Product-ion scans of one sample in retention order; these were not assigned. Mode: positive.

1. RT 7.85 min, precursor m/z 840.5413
m/z|intensidad
89.0600|1
133.0859|3
177.1149|2
807.5397|2
808.0392|1
808.5385|1
829.5469|1
835.5677|2
836.5771|48
837.5811|23
838.0648|12
838.5718|16
840.5411|100

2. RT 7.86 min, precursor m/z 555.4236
m/z|intensidad
89.0590|1
113.0706|1
130.0969|2
133.0836|1
177.1121|1
396.3580|4
397.3601|1
553.3503|38
553.6839|31
555.4233|100

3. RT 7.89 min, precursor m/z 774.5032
m/z|intensidad
89.0594|2
133.0852|3
177.1118|2
199.1244|1
221.1387|2
243.1529|1
265.1663|1
311.2966|1
312.2996|1
741.5010|1
742.0004|1
763.5086|1
764.0120|1
772.0239|17
772.5262|16
774.5025|100

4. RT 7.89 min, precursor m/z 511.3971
m/z|intensidad
80.0545|1
87.0463|1
89.0609|2
124.0806|1
133.0858|2
144.0759|1
146.0969|1
166.0907|2
168.1074|1
173.1516|1
177.1107|1
188.1003|1
210.1199|1
509.3238|16
509.6562|11
511.3978|100

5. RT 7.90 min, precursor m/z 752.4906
m/z|intensidad
89.0595|2
133.0856|3
155.0998|1
177.1123|2
199.1259|1
221.1385|2
243.1516|1
265.1654|1
341.3416|1
719.9846|1
741.5013|2
741.9974|1
742.5041|1
748.5267|14
749.5300|9
750.0114|16
750.5151|14
752.4895|100

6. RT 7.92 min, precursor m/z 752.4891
m/z|intensidad
89.0608|2
117.0902|1
133.0861|2
144.0770|1
166.0927|1
177.1113|3
199.1259|1
210.1146|1
221.1391|1
232.1293|1
243.1498|1
254.1445|1
333.1873|1
341.3408|1
358.2705|1
380.2815|1
719.4837|2
719.9852|3
720.4924|1
741.4958|2
742.0006|1
748.5264|8
749.5286|6
750.0121|13
750.5144|10
752.4893|100

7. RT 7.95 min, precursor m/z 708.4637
m/z|intensidad
89.0596|2
133.0850|2
177.1119|2
221.1376|1
243.1510|1
254.1439|1
265.1644|1
276.1569|1
358.2719|1
675.4579|1
675.9635|1
697.4711|2
697.9731|1
698.4720|1
704.4999|1
705.5029|2
705.9861|13
706.4880|10
708.4636|100

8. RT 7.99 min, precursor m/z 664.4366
m/z|intensidad
89.0601|3
133.0867|3
144.0758|1
155.0975|1
166.0895|1
177.1115|2
188.1026|1
210.1153|1
221.1409|1
232.1301|1
276.1539|1
298.1724|1
341.3438|1
505.7896|1
631.4354|2
631.9338|1
632.4327|1
653.4431|2
653.9471|1
654.4514|1
660.4737|1
661.4733|1
661.9586|9
662.4607|8
664.4370|100

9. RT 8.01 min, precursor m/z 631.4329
m/z|intensidad
85.1024|24
87.0432|11
89.0600|100
133.0854|79
144.0769|34
166.0898|41
177.1117|41
188.1014|43
210.1167|32
221.1406|18
227.1990|12
232.1297|38
254.1446|43
265.1623|14
276.1527|23
298.1691|21
314.2436|13
333.1852|14
336.2632|21
341.3457|11
358.2719|21
358.7732|12
377.2173|18
380.2863|22
421.2420|17
505.2911|25
505.7956|14
628.3900|34
628.9006|32
629.4075|18
629.4541|23
631.4390|44

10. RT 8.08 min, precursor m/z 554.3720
m/z|intensidad
89.0598|2
133.0860|2
166.0904|1
177.1127|2
188.1038|1
199.1257|1
210.1156|1
221.1391|1
232.1286|1
254.1432|1
417.2400|1
417.7426|1
543.3817|3
543.8810|2
544.3855|1
551.8915|2
552.3987|2
554.3718|100

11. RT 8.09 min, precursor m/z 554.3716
m/z|intensidad
89.0606|2
133.0854|2
144.0738|1
166.0883|1
177.1137|1
188.1059|1
210.1169|1
232.1262|1
254.1404|1
395.2238|1
417.2405|1
417.7420|1
543.3817|2
543.8842|3
551.8950|2
552.3957|3
554.3716|100

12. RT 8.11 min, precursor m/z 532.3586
m/z|intensidad
89.0601|2
117.0911|1
133.0856|1
144.0763|1
155.0978|1
166.0910|1
175.1325|1
177.1130|2
188.1033|1
210.1159|1
232.1284|1
254.1450|1
395.2249|2
395.7281|1
521.3676|2
521.8732|1
529.8835|1
530.3840|1
532.3588|100

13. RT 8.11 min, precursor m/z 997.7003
m/z|intensidad
993.7473|2
994.7568|1
997.6998|100

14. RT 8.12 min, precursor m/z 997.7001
m/z|intensidad
89.0592|1
993.6614|1
993.7486|2
994.7479|1
995.6813|1
997.6997|100

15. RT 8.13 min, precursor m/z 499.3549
m/z|intensidad
85.1021|14
89.0591|76
97.1020|13
133.0841|68
144.0778|53
166.0896|100
177.1125|46
178.1191|10
188.1012|90
210.1143|31
221.1342|16
232.1296|35
243.1510|9
254.1440|26
265.1682|9
289.1620|12
310.3130|29
311.3120|12
320.6807|8
333.2004|13
334.1902|10
373.2128|42
373.2666|8
373.7238|13
377.2088|24
381.3588|15
455.3299|11
481.2717|19
496.8216|8
497.3533|21
497.3868|24
497.4321|9
499.3555|24

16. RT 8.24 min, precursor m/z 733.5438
m/z|intensidad
731.5121|1
733.5438|100

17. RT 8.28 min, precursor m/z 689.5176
m/z|intensidad
687.5032|1
689.5174|100

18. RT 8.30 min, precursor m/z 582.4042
m/z|intensidad
83.0841|2
85.1027|2
89.0586|14
95.0874|2
99.1154|2
111.1154|3
121.0969|1
127.1398|2
133.0872|16
141.1618|2
147.1157|1
151.1105|2
162.1014|2
177.1098|11
177.1380|1
185.1311|2
188.1020|1
214.1555|3
221.1371|2
239.1492|2
251.1304|1
283.1743|5
327.1409|2
327.2027|9
341.3424|5
342.3405|3
385.3602|2
386.3725|2
396.3577|2
447.4089|1
558.0135|2
579.4838|15
579.5607|3
580.4279|3
580.4821|11
582.4039|100

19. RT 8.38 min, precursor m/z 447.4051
m/z|intensidad
85.1024|3
89.0600|53
99.1164|2
111.1185|3
113.1326|2
127.1501|4
133.0856|38
134.0921|4
139.1441|2
141.1604|3
151.0973|7
153.1614|4
155.1808|3
166.1311|2
177.1121|21
178.1084|2
195.1229|49
196.1273|3
197.1274|2
227.1821|2
251.1251|2
253.2904|4
256.2748|2
297.3225|4
310.3031|2
315.1996|2
341.3472|6
361.3114|2
392.7020|2
403.3865|3
413.3080|2
429.0728|2
444.3881|2
445.3123|3
445.3936|3
447.4072|100

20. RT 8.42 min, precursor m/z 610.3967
m/z|intensidad
115.1104|2
117.0904|4
173.1499|7
185.1387|3
227.1996|13
257.1779|2
272.1964|2
313.2820|2
331.1665|2
344.3047|2
368.3301|2
369.2647|2
387.2943|2
423.3629|2
485.3555|2
498.2195|2
543.4021|2
587.4417|2
591.4359|2
607.4452|4
607.5861|3
607.9037|3
608.4329|7
608.5987|2
610.3969|100

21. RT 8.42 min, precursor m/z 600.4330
m/z|intensidad
76.0778|9
81.0308|81
101.0951|14
115.1119|96
116.1150|10
117.0900|29
157.1231|11
173.1547|96
174.1597|14
175.1355|16
185.1325|92
214.1554|100
215.1533|17
227.1994|19
228.2074|10
231.1942|43
232.2034|9
233.1736|15
243.1767|36
272.1977|38
289.2371|19
290.2461|9
301.2170|18
301.7195|16
311.2210|15
347.2707|16
371.2422|9
423.3630|10
427.3039|9
429.2843|24
487.3178|11
580.5424|9
597.4105|12
597.4459|12
598.3970|13
598.8923|10

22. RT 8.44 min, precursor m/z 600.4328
m/z|intensidad
81.0318|56
99.0799|7
101.0953|5
115.0758|4
115.1118|71
116.1180|5
117.0907|45
139.0769|5
173.1530|98
174.1574|8
175.1327|6
176.1376|6
185.1348|53
214.1565|100
231.1968|29
232.1941|6
233.1749|18
243.1766|42
255.1572|6
272.1973|20
280.2592|8
289.2416|7
298.7411|5
301.2200|7
343.3444|5
445.3182|11
485.3433|6
487.3289|10
544.4001|6
579.5381|10
597.4034|9
597.4391|10
597.4669|7
598.3932|11
598.4215|9
598.5556|9

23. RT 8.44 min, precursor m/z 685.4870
m/z|intensidad
83.0872|1
85.1015|2
101.0930|1
115.0771|2
131.1078|1
132.0879|1
145.1054|2
167.1061|2
171.1375|2
195.1483|2
207.0450|2
209.0236|2
209.0833|2
223.0649|3
268.0068|1
301.0667|3
319.2998|1
340.3308|2
341.0121|2
355.0815|3
357.0858|2
359.0314|2
368.3229|2
369.3102|1
371.0955|2
388.2556|1
391.3345|1
422.1321|1
429.0812|2
446.1031|2
494.3979|1
681.5350|1
682.4994|2
683.4767|5
683.5425|3
685.4838|100

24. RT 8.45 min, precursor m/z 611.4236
m/z|intensidad
81.0303|1
113.0938|1
115.1119|3
123.0393|1
155.1012|1
173.1532|1
185.1321|1
201.1014|1
214.1611|1
243.1826|1
272.1946|1
301.2062|1
359.1956|1
359.2267|1
405.3516|2
423.3676|1
424.3568|1
424.3867|1
429.2888|1
485.3453|1
592.4924|1
604.1015|1
608.4499|1
608.9592|1
609.3832|1
609.4530|3
611.4235|100

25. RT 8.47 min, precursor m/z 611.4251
m/z|intensidad
81.0314|1
95.0836|1
115.1133|2
117.0885|2
137.1133|1
173.1512|1
214.1524|2
231.1931|1
243.1767|2
272.1933|1
282.2842|1
330.7402|1
353.2334|2
417.2833|1
423.3405|1
437.3624|1
467.3696|1
469.3813|1
485.3543|1
608.3932|1
608.4329|1
608.4758|1
608.9444|3
609.3766|1
609.4435|5
609.6123|1
611.4236|100

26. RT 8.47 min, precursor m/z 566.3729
m/z|intensidad
93.0668|1
94.0776|1
109.1033|3
133.0515|1
165.0914|1
227.2034|5
247.1654|1
281.2956|1
282.2684|1
310.2681|1
310.3137|2
315.1803|1
323.2151|2
333.2771|1
354.2517|1
371.1643|1
475.4253|1
497.4444|1
525.0866|1
531.2697|1
536.0437|1
562.8846|1
563.4072|2
563.5521|5
563.8710|1
564.4066|2
564.4677|1
564.5746|5
564.8605|1
566.3719|100

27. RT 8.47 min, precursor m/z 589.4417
m/z|intensidad
93.0855|6
99.0799|12
115.0764|18
115.1140|69
117.0904|82
118.0947|7
127.1494|5
157.1231|7
166.1293|5
169.0483|5
171.1062|6
173.1545|49
174.1424|8
175.1333|62
176.1349|6
177.1258|6
227.1984|5
233.1741|32
234.1790|8
237.8308|6
281.3081|6
286.2092|5
295.9783|5
310.3107|11
335.2185|7
355.2641|5
367.2715|8
407.3275|5
423.1718|5
558.0155|12
559.0187|8
586.0583|20
586.4205|11
587.0393|8
587.4304|12
589.4429|100

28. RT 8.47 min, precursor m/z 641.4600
m/z|intensidad
95.0983|1
105.0704|1
111.0803|1
118.0801|1
125.0950|1
138.0995|1
149.1122|1
163.0829|1
187.1510|1
190.0883|1
204.1823|1
303.1684|1
312.3015|1
340.3226|1
357.2086|1
361.1649|1
389.2473|1
401.2281|1
417.0387|1
421.3831|1
423.3624|1
425.2099|1
441.2777|1
461.3387|1
463.3065|1
463.3612|2
604.9069|1
605.5351|1
611.9207|1
620.4907|1
638.4555|2
638.5934|1
638.9224|1
639.4130|2
639.4663|2
641.4615|100

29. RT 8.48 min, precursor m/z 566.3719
m/z|intensidad
90.0618|1
117.0918|1
145.1093|1
158.1067|1
164.1512|1
166.0983|1
202.1389|1
227.1988|2
228.2082|1
281.2964|2
282.2795|1
283.2724|1
323.2074|1
396.3583|1
406.3358|1
503.8190|1
525.2966|1
545.5107|1
549.4543|1
550.4626|1
558.8871|1
563.3819|1
563.4393|2
563.5058|1
563.5720|4
563.8962|3
564.4197|2
564.5175|1
564.5596|2
566.3710|100

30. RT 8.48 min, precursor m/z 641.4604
m/z|intensidad
97.1042|1
116.0513|1
123.1044|1
151.0842|1
151.1130|1
156.1178|1
163.1487|1
177.1140|1
229.1386|1
241.1489|1
269.2452|1
293.2232|1
310.3076|1
335.2856|1
339.1756|1
365.1991|1
385.1620|1
407.2708|1
421.3535|1
429.2664|1
441.2729|1
443.2984|1
457.3542|1
461.3395|4
463.3555|1
557.3761|1
582.7937|1
611.4174|1
611.9211|1
638.4573|2
638.5013|2
638.5696|1
639.4344|2
639.4675|2
639.5544|1
641.4595|100

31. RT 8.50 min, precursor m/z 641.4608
m/z|intensidad
89.0612|1
95.0556|1
99.0758|1
117.1031|1
168.1084|1
227.2099|1
228.2003|1
231.1651|1
282.2812|1
311.3003|1
325.2133|1
339.3109|1
343.1942|1
365.1891|1
368.3127|1
412.3549|1
461.3334|2
462.3393|2
463.3586|1
497.3516|1
568.3967|1
578.4775|1
579.5557|1
600.0877|1
611.4272|1
623.4802|1
635.1055|1
638.4280|2
638.4652|3
638.5143|2
638.5737|1
638.8839|1
639.4559|3
639.4965|4
639.5615|1
641.4587|100

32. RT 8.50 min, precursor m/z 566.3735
m/z|intensidad
85.1021|4
128.0319|4
131.0803|6
133.1026|4
157.1013|5
161.0846|4
164.1110|3
167.1091|3
203.0534|3
227.2080|5
265.1767|3
276.2352|3
281.2963|5
282.2824|9
283.2454|3
283.2885|9
295.1831|4
355.2962|3
407.2931|4
414.3169|3
422.1768|3
423.3679|6
424.3795|3
441.3599|4
467.3688|3
491.2875|4
510.0398|4
524.7890|4
563.3777|9
563.4407|7
563.4801|6
563.5697|18
563.8829|6
564.4276|6
564.5956|4
566.3699|100

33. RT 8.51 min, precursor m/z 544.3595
m/z|intensidad
99.0735|1
105.0730|1
108.0887|1
117.0863|1
121.1010|1
194.1338|1
227.1960|4
227.2264|1
228.1984|1
244.1811|1
261.1374|1
272.2070|1
279.1302|1
313.1781|1
380.2334|1
524.1627|1
524.3374|1
531.2048|1
537.9747|1
541.2914|1
541.3779|2
541.4733|2
541.8545|1
542.3685|1
542.5037|1
544.3596|100

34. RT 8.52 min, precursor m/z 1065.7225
m/z|intensidad
180.1067|1
180.1406|1
209.1088|1
227.2001|3
228.2037|2
229.2061|1
232.0702|1
243.1734|1
308.1861|1
309.2631|1
417.3196|1
513.3671|1
545.4354|1
566.3348|1
623.3505|1
657.4616|1
686.4742|1
719.4824|1
727.5718|1
783.5056|1
804.5129|1
864.5021|1
865.5523|2
909.6519|1
971.3857|1
1005.6407|1
1029.3497|1
1061.6422|1
1061.7859|3
1062.6307|1
1062.7690|1
1062.8168|1
1063.7170|1
1063.8307|1
1064.2201|1
1065.7263|100

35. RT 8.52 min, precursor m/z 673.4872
m/z|intensidad
117.0998|2
125.1056|2
131.0848|4
133.0875|4
155.1101|3
168.1099|3
171.0675|2
187.1461|2
191.1077|2
205.0921|2
227.1397|4
246.0492|2
282.2788|6
283.2883|2
300.2898|2
311.2903|3
369.2314|3
380.2488|3
387.2388|7
395.0742|3
400.2373|3
415.2075|2
417.2097|3
434.3537|2
453.2207|5
484.4081|4
506.3013|2
622.3873|2
622.7680|2
669.5124|3
670.4751|13
670.9664|2
671.4017|3
671.4452|10
671.5065|14
673.4854|100

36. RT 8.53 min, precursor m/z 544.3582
m/z|intensidad
127.0900|2
150.0492|3
175.1319|3
193.1239|2
197.0645|2
213.0294|2
214.1670|2
216.1737|2
224.1298|2
225.1019|3
227.2107|2
229.1550|3
247.2439|2
273.1862|2
279.8223|2
296.1007|2
351.2266|2
360.2283|2
381.2529|2
397.3438|2
400.0200|2
401.2335|2
408.2599|2
439.2831|3
525.4205|2
527.3243|3
529.3348|2
531.4228|2
541.4020|5
541.4639|4
541.8917|2
542.3441|2
542.3839|4
542.4263|3
542.4689|3
544.3595|100

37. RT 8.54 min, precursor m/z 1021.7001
m/z|intensidad
227.2016|4
228.2048|1
271.2267|1
487.2789|1
766.5526|1
821.5183|1
822.5139|1
1017.7472|2
1017.8001|1
1018.7355|1
1019.6888|1
1019.7751|1
1021.6995|100

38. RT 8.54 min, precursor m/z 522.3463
m/z|intensidad
105.0752|2
111.0571|2
111.1184|2
113.0692|2
121.0984|2
127.1455|3
156.1150|2
167.1238|2
169.0906|2
183.1820|3
185.1524|2
188.0930|2
227.2011|6
228.1997|2
280.2004|2
287.0847|2
323.2134|2
339.2667|2
340.7832|3
341.3419|3
353.3025|3
442.3807|2
481.3725|2
494.2127|2
497.4521|3
514.3165|3
515.4062|2
519.3936|2
520.3538|2
520.5211|3
520.6197|2
522.3431|100

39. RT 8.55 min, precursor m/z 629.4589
m/z|intensidad
81.0307|5
83.0503|3
113.0748|4
115.1129|4
173.1527|9
185.1375|14
186.1320|3
203.1574|3
214.1562|11
231.0013|3
231.1923|3
243.1732|5
265.8705|5
272.1934|4
283.2661|6
289.1861|3
290.7191|3
314.2975|3
318.2143|3
330.2338|3
368.3274|26
369.3353|4
375.2525|3
382.3654|3
429.2849|3
445.3152|3
445.3465|3
449.3114|3
463.3496|3
593.3958|3
597.5071|3
619.9510|3
626.4792|14
627.1152|3
627.4642|11
629.4577|100

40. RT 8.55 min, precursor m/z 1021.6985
m/z|intensidad
227.2019|1
228.2060|2
821.5217|1
822.5350|1
1017.7453|3
1018.7440|1
1021.6982|100
